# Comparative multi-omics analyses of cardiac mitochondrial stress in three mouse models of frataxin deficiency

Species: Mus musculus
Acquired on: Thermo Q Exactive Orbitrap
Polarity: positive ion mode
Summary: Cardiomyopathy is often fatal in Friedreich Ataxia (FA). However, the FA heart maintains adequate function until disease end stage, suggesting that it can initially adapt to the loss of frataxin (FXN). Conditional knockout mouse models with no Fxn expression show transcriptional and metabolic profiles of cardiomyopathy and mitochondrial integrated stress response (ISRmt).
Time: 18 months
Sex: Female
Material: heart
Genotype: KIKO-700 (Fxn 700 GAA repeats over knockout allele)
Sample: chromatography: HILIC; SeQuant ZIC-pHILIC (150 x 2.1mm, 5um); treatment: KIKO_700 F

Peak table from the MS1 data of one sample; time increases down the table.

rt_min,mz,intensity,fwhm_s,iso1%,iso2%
2.55,155.082,1.1e5,13,-,-
2.55,297.202,5.8e4,9,-,-
2.55,260.095,5.6e4,11,-,-
2.55,190.144,5.2e4,16,-,-
2.55,345.152,3.5e4,11,-,-
2.55,250.111,3.0e4,7,-,-
2.57,129.102,1.3e5,42,-,-
2.57,342.264,1.0e5,17,18,-
2.57,379.194,7.2e4,12,-,-
2.57,146.097,6.5e4,11,-,-
2.57,340.197,5.6e4,13,-,-
2.57,230.917,4.2e4,40,-,-
2.57,89.073,3.9e4,8,-,-
2.60,160.097,1.3e5,12,-,-
2.60,289.140,3.7e4,16,-,-
2.62,374.239,1.7e5,10,18,-
2.62,174.149,1.6e5,12,-,-
2.62,294.191,1.1e5,10,-,-
2.62,173.129,5.9e4,12,-,-
2.62,284.972,4.4e4,50,-,-
2.62,357.212,4.4e4,12,-,-
2.62,156.102,3.7e4,51,-,-
2.62,340.248,3.2e4,12,-,-
2.62,147.076,3.2e4,81,-,-
2.62,230.103,2.9e4,10,-,-
2.62,233.100,2.9e4,5,-,-
2.62,189.066,2.8e4,29,-,-
2.62,184.133,2.7e4,18,-,-
2.62,468.211,2.6e4,7,-,-
2.64,104.107,2.7e5,54,-,-
2.64,268.998,1.9e5,24,-,-
2.64,146.118,1.5e5,32,-,-
2.64,126.091,4.2e4,41,-,-
2.64,157.084,4.1e4,5,-,-
2.64,153.139,4.0e4,18,-,-
2.64,238.165,3.3e4,12,-,-
2.64,137.081,2.8e4,5,-,-
2.66,180.102,6.0e4,14,-,-
2.66,112.076,4.0e4,71,-,-
2.66,230.085,3.7e4,7,-,-
2.66,191.082,3.6e4,33,-,-
2.66,115.123,3.4e4,95,-,-
2.66,230.175,3.2e4,13,-,-
2.68,122.547,4.0e4,10,-,-
2.68,161.071,3.9e4,178,-,-
2.68,294.228,3.6e4,43,-,-
2.68,89.060,3.1e4,26,-,-
2.71,335.168,1.7e5,9,-,-
2.71,233.079,1.3e5,9,-,-
2.71,253.176,1.0e5,8,-,-
2.71,133.086,8.1e4,9,-,-
2.71,177.112,6.4e4,9,-,-
2.71,242.085,4.2e4,8,-,-
2.71,182.032,4.0e4,33,-,-
2.71,145.097,3.2e4,174,-,-
2.71,151.050,2.9e4,161,-,-
2.71,358.244,2.7e4,8,-,-
2.73,124.076,3.2e5,9,-,-
2.73,232.986,2.8e5,10,-,-
2.73,274.012,1.8e5,10,-,-
2.73,330.212,1.1e5,12,-,-
2.73,313.186,8.9e4,10,-,-
2.73,317.963,7.9e4,10,-,-
2.73,220.118,6.9e4,14,-,-
2.73,305.128,6.1e4,7,-,-
2.73,279.144,4.5e4,9,-,-
2.73,248.960,4.1e4,8,-,-
2.73,442.982,4.0e4,7,-,-
2.73,360.223,3.6e4,9,-,-
2.73,137.107,3.5e4,17,-,-
2.73,320.295,3.3e4,25,-,-
2.73,389.251,2.6e4,24,-,-
2.75,125.107,1.3e5,30,-,-
2.75,204.106,1.1e5,9,-,-
2.75,174.113,6.2e4,10,-,-
2.75,290.944,2.9e4,8,-,-
2.77,270.206,4.0e4,10,-,-
2.77,209.139,3.4e4,7,-,-
2.77,500.307,3.4e4,14,-,-
2.77,386.290,3.2e4,16,-,-
2.77,183.113,3.1e4,89,-,-
2.79,172.097,2.6e5,9,-,-
2.79,216.123,1.3e5,11,-,-
2.79,262.111,6.2e4,9,-,-
2.79,231.120,3.4e4,8,-,-
2.79,424.185,2.9e4,5,-,-
2.81,244.035,1.4e5,8,-,-
2.81,203.008,1.1e5,8,-,-
2.81,169.076,1.1e5,13,-,-
2.81,232.044,8.8e4,8,-,-
2.81,314.233,8.0e4,16,-,-
2.81,250.165,3.1e4,21,-,-
2.84,176.128,2.8e5,9,9,-
2.84,183.149,5.5e4,12,-,-
2.84,254.115,4.4e4,8,-,-
2.84,759.223,2.9e4,34,-,-
2.86,238.111,2.6e5,7,-,-
2.86,211.112,4.6e4,8,-,-
2.88,291.141,1.9e5,8,-,-
2.88,302.233,3.9e4,12,-,-
2.90,269.160,1.4e5,7,-,-
2.90,227.175,1.1e5,11,-,-
2.90,200.092,9.2e4,8,-,-
2.90,286.186,9.1e4,8,-,-
2.90,110.060,7.7e4,19,-,-
2.90,314.218,5.1e4,7,-,-
2.90,456.281,4.0e4,8,-,-
2.90,316.197,3.8e4,7,-,-
2.90,461.236,3.2e4,7,-,-
2.90,255.159,2.9e4,8,-,-
2.90,168.102,2.8e4,41,-,-
2.92,218.102,2.6e5,9,9,-
2.92,358.259,1.4e5,8,21,-
2.92,143.082,1.2e5,9,-,-
2.92,232.191,5.7e4,11,-,-
2.92,210.113,5.4e4,9,-,-
2.92,312.217,4.0e4,7,-,-
2.92,336.217,3.8e4,7,-,-
2.95,130.086,3.2e5,8,-,-
2.95,266.173,3.0e5,7,-,-
2.95,300.202,1.8e5,5,-,-
2.95,360.274,1.6e5,8,16,-
2.95,302.244,1.5e5,7,-,-
2.95,174.082,1.5e5,5,-,-
2.95,89.060,1.4e5,5,-,-
2.95,189.053,1.1e5,5,-,-
2.95,111.092,1.1e5,8,-,-
2.95,206.175,1.0e5,5,-,-
2.95,198.185,1.0e5,7,-,-
2.95,169.134,8.8e4,8,-,-
2.95,204.123,8.7e4,21,-,-
2.95,180.175,7.9e4,5,-,-
2.95,289.248,7.5e4,5,-,-
2.95,332.072,6.8e4,11,-,-
2.95,252.159,6.7e4,7,-,-
2.95,283.175,6.6e4,5,-,-
2.95,578.339,5.4e4,5,-,-
2.95,298.201,5.4e4,5,-,-
2.95,291.155,4.7e4,7,-,-
2.95,222.149,4.6e4,7,-,-
2.95,618.333,3.7e4,5,-,-
2.95,533.326,3.6e4,8,-,-
2.95,140.071,3.5e4,24,-,-
2.95,182.081,3.3e4,62,-,-
2.95,236.149,3.3e4,8,-,-
2.95,298.186,3.2e4,15,-,-
2.95,236.128,3.2e4,5,-,-
2.95,211.144,3.1e4,13,-,-
2.95,202.144,2.8e4,33,-,-
2.95,107.070,2.7e4,44,-,-
2.97,286.201,3.6e5,7,15,-
2.97,131.082,3.5e5,90,5,26
2.97,190.180,2.7e5,8,14,-
2.97,161.092,2.2e5,5,-,-
2.97,534.312,1.0e5,5,-,-
2.97,265.139,7.1e4,5,-,-
2.97,134.071,4.8e4,68,-,-
2.97,202.108,4.6e4,45,-,-
2.97,264.232,4.2e4,15,-,-
2.97,203.103,3.7e4,8,-,-
2.97,287.147,3.2e4,7,-,-
2.97,217.107,3.2e4,16,-,-
2.97,212.128,3.2e4,20,-,-
2.97,356.243,3.1e4,7,-,-
2.99,332.243,3.2e5,8,20,-
2.99,274.201,2.9e5,8,13,-
2.99,330.227,2.6e5,9,20,-
2.99,353.232,1.7e5,7,21,-
2.99,155.118,1.2e5,25,-,-
2.99,490.286,8.4e4,7,-,-
2.99,230.175,7.4e4,9,-,-
2.99,274.184,6.8e4,8,-,-
2.99,248.164,6.4e4,11,-,-
2.99,206.140,5.0e4,9,-,-
2.99,212.165,4.9e4,7,-,-
2.99,393.225,3.4e4,9,-,-
3.01,225.133,4.7e4,7,-,-
3.08,162.113,3.5e5,21,8,-
3.08,107.967,1.6e5,169,-,-
3.08,128.954,9.0e4,159,-,-
3.08,86.024,2.7e4,139,-,-
3.08,234.149,2.7e4,42,-,-
3.10,114.070,3.3e4,9,-,-
3.19,124.059,3.5e5,5,-,-
3.19,261.106,9.2e4,26,-,-
3.19,446.260,4.5e4,33,-,-
3.19,208.155,2.7e4,41,-,-
3.21,218.970,4.4e4,16,-,-
3.23,87.092,3.8e4,139,-,-
3.23,297.177,2.9e4,13,-,-
3.26,218.114,3.8e4,27,-,-
3.26,259.997,3.1e4,16,-,-
3.28,123.050,1.7e5,10,-,-
3.28,360.033,6.6e4,37,-,-
3.30,123.050,1.5e5,7,-,-
3.32,261.189,2.5e5,39,-,-
3.32,196.993,5.4e4,114,-,-
3.32,123.092,3.4e4,36,-,-
3.32,256.175,3.0e4,30,-,-
3.34,123.059,1.8e5,25,-,-
3.34,186.953,3.3e4,49,-,-
3.36,190.107,8.7e4,50,-,-
3.39,339.055,7.4e4,37,-,-
3.39,122.547,4.4e4,12,-,-
3.39,102.034,2.7e4,8,-,-
3.41,124.052,2.2e5,25,-,-
3.41,239.149,3.2e4,31,-,-
3.41,140.143,3.2e4,34,-,-
3.43,164.082,2.1e5,22,14,-
3.43,119.060,1.1e5,29,-,-
3.43,157.097,4.1e4,178,-,-
3.43,211.119,3.7e4,33,-,-
3.43,204.087,3.1e4,38,-,-
3.43,170.097,2.8e4,106,-,-
3.43,206.190,2.8e4,31,-,-
3.45,146.019,1.3e5,14,-,-
3.45,74.071,6.6e4,5,-,-
3.45,284.972,5.5e4,18,-,-
3.45,433.005,5.5e4,38,-,-
3.45,550.629,4.9e4,59,45,-
3.45,146.060,4.7e4,29,-,-
3.45,215.158,4.4e4,164,-,-
3.45,340.047,3.8e4,38,-,-
3.45,420.332,3.6e4,117,-,-
3.45,416.374,3.1e4,71,-,-
3.45,331.209,3.0e4,36,-,-
3.45,94.065,2.7e4,30,-,-
3.47,268.998,2.1e5,10,-,-
3.47,97.076,1.2e5,35,-,-
3.47,123.063,6.0e4,21,-,-
3.47,351.002,5.3e4,13,-,-
3.47,152.022,4.3e4,17,-,-
3.47,150.066,3.6e4,34,-,-
3.47,123.040,3.4e4,12,-,-
3.47,127.123,2.7e4,146,-,-
3.50,123.051,2.4e5,20,-,-
3.50,223.129,5.0e4,30,-,-
3.50,209.052,4.4e4,140,-,-
3.50,79.041,4.1e4,27,-,-
3.52,159.085,7.5e4,24,-,-
3.52,123.065,3.0e4,22,-,-
3.52,272.186,2.8e4,114,-,-
3.54,393.298,7.8e4,26,-,-
3.54,245.111,4.5e4,28,-,-
3.54,155.154,3.0e4,28,-,-
3.56,172.040,1.7e5,24,-,-
3.56,198.011,6.5e4,119,-,-
3.56,382.015,3.9e4,33,-,-
3.56,147.079,3.5e4,18,-,-
3.58,154.050,1.0e5,29,-,-
3.58,146.076,6.6e4,22,-,-
3.58,220.064,5.8e4,36,-,-
3.58,218.154,3.1e4,121,-,-
3.63,146.089,2.8e4,13,-,-
3.65,202.180,1.3e5,28,-,-
3.65,175.048,5.8e4,22,-,-
3.65,154.086,4.5e4,29,-,-
3.67,192.175,6.4e4,24,-,-
3.67,128.082,4.4e4,184,-,-
3.67,114.070,4.1e4,65,-,-
3.67,215.125,2.9e4,52,-,-
3.69,222.097,8.9e4,24,-,-
3.69,177.066,8.2e4,26,-,-
3.69,231.143,2.8e4,164,-,-
3.71,150.058,1.4e5,25,-,-
3.74,208.118,8.3e4,28,-,-
3.74,133.076,3.3e4,46,-,-
3.78,167.093,8.0e4,28,-,-
3.83,402.233,7.0e4,37,-,-
3.85,148.097,2.4e5,23,9,-
3.85,148.993,1.0e5,167,-,-
3.85,154.098,6.6e4,28,-,-
3.87,192.945,5.1e4,108,-,-
3.87,89.071,4.0e4,175,-,-
3.89,126.128,1.0e5,23,-,-
3.92,150.091,2.4e5,25,-,-
3.92,222.116,9.1e4,28,-,-
3.92,141.102,5.3e4,50,-,-
3.94,231.095,8.6e4,23,-,-
3.96,267.166,2.8e4,25,-,-
3.98,220.133,2.5e5,31,14,-
4.00,250.094,3.5e5,24,-,-
4.00,178.159,6.8e4,27,-,-
4.00,193.109,6.1e4,25,-,-
4.00,165.926,5.5e4,71,-,-
4.00,250.903,2.9e4,71,-,-
4.00,271.166,2.7e4,163,-,-
4.03,222.185,1.6e5,39,15,-
4.05,304.212,1.7e5,47,-,-
4.05,323.145,4.9e4,31,-,-
4.05,259.129,4.5e4,20,-,-
4.07,307.150,4.8e4,45,-,-
4.07,251.097,3.8e4,24,-,-
4.09,164.092,3.7e5,23,6,-
4.09,281.971,3.6e4,144,-,-
4.18,140.082,6.9e4,35,-,-
4.21,258.170,8.7e4,53,20,-
4.25,114.063,3.5e4,47,-,-
4.25,123.941,2.6e4,122,-,-
4.29,188.092,8.8e4,64,-,-
4.29,266.211,3.8e4,41,-,-
4.32,363.163,2.9e4,29,-,-
4.34,104.992,2.7e5,107,-,-
4.34,188.143,5.0e4,27,-,-
4.36,358.207,1.1e5,33,16,-
4.36,206.102,4.6e4,27,-,-
4.41,254.118,6.2e4,29,-,-
4.43,159.085,9.2e4,32,-,-
4.43,114.070,4.7e4,47,-,-
4.45,114.070,5.4e4,37,-,-
4.45,114.071,2.7e4,17,-,-
4.47,146.980,1.4e5,19,-,-
4.47,208.118,1.2e5,21,-,-
4.47,252.109,1.2e5,27,-,-
4.47,208.170,1.0e5,27,-,-
4.47,168.066,7.9e4,24,-,-
4.47,219.145,4.7e4,19,-,-
4.47,230.154,4.2e4,35,-,-
4.49,164.144,2.1e5,27,13,-
4.49,302.196,1.4e5,45,-,-
4.49,232.118,7.7e4,28,-,-
4.49,174.149,6.3e4,32,-,-
4.52,161.092,8.5e4,21,-,-
4.52,183.074,7.8e4,17,-,-
4.54,144.982,3.0e5,19,4,-
4.56,250.009,3.1e4,21,-,-
4.58,225.030,9.7e4,144,-,-
4.61,121.051,4.1e4,17,-,-
4.61,184.003,3.0e4,141,-,-
4.63,142.086,1.5e5,21,-,-
4.63,200.139,6.8e4,17,-,-
4.63,117.114,3.2e4,65,-,-
4.67,300.121,3.5e4,21,-,-
4.69,194.118,2.4e5,33,-,-
4.69,212.059,5.3e4,21,-,-
4.69,252.196,3.7e4,46,-,-
4.69,153.090,3.1e4,98,-,-
4.76,116.071,2.5e5,25,-,-
4.76,178.123,1.1e5,34,-,-
4.78,248.164,3.9e4,61,-,-
4.80,206.118,2.2e5,18,11,-
4.80,328.212,6.8e4,22,-,-
4.80,206.028,4.4e4,60,-,-
4.80,346.222,3.8e4,30,-,-
4.80,116.082,3.6e4,16,-,-
4.80,210.112,3.5e4,38,-,-
4.83,199.080,1.6e5,16,13,-
4.83,118.123,8.2e4,18,-,-
4.83,164.092,8.0e4,21,-,-
4.83,236.113,3.4e4,20,-,-
4.83,134.077,3.2e4,11,-,-
4.83,145.072,3.1e4,12,-,-
4.85,341.174,3.8e4,14,-,-
4.85,120.966,2.8e4,16,-,-
4.85,250.180,2.7e4,37,-,-
4.87,266.139,2.2e5,21,14,-
4.87,162.076,7.4e4,25,-,-
4.87,293.170,6.6e4,17,-,-
4.89,186.128,1.4e5,36,-,-
4.89,199.144,7.4e4,20,-,-
4.89,214.180,4.4e4,21,-,-
4.91,155.070,9.2e4,17,-,-
4.94,279.082,3.6e4,17,-,-
4.96,315.060,6.9e4,23,-,-
4.96,273.073,5.9e4,21,-,-
4.96,281.179,5.1e4,18,-,-
4.96,290.196,4.7e4,30,-,-
4.96,154.061,3.2e4,180,-,-
4.98,437.175,1.9e5,14,21,-
4.98,314.181,1.8e5,22,13,-
4.98,238.180,1.7e5,37,-,-
4.98,266.153,1.7e5,18,13,-
4.98,174.185,1.3e5,23,20,-
4.98,253.158,1.2e5,17,-,-
4.98,298.155,1.1e5,22,25,-
4.98,246.056,1.1e5,18,-,-
4.98,194.154,1.1e5,22,-,-
4.98,297.154,6.0e4,18,-,-
4.98,262.084,5.6e4,24,-,-
4.98,342.212,5.5e4,18,-,-
4.98,328.100,4.4e4,14,-,-
4.98,164.067,4.2e4,43,-,-
4.98,128.018,3.1e4,17,-,-
4.98,187.131,2.9e4,33,-,-
5.00,415.193,3.2e5,13,16,9
5.00,209.100,1.0e5,17,-,-
5.00,245.113,8.3e4,18,-,-
5.00,319.136,6.7e4,22,-,-
5.00,459.157,4.3e4,14,-,-
5.00,114.070,3.6e4,18,-,-
5.00,495.134,3.0e4,6,-,-
5.00,170.093,2.6e4,28,-,-
5.02,252.064,3.4e5,23,10,-
5.02,167.048,2.6e5,28,7,-
5.02,337.041,6.1e4,24,-,-
5.02,331.117,4.3e4,14,-,-
5.02,151.131,3.5e4,18,-,-
5.04,347.095,5.4e4,15,-,-
5.04,364.077,4.1e4,14,-,-
5.04,83.085,4.0e4,18,-,-
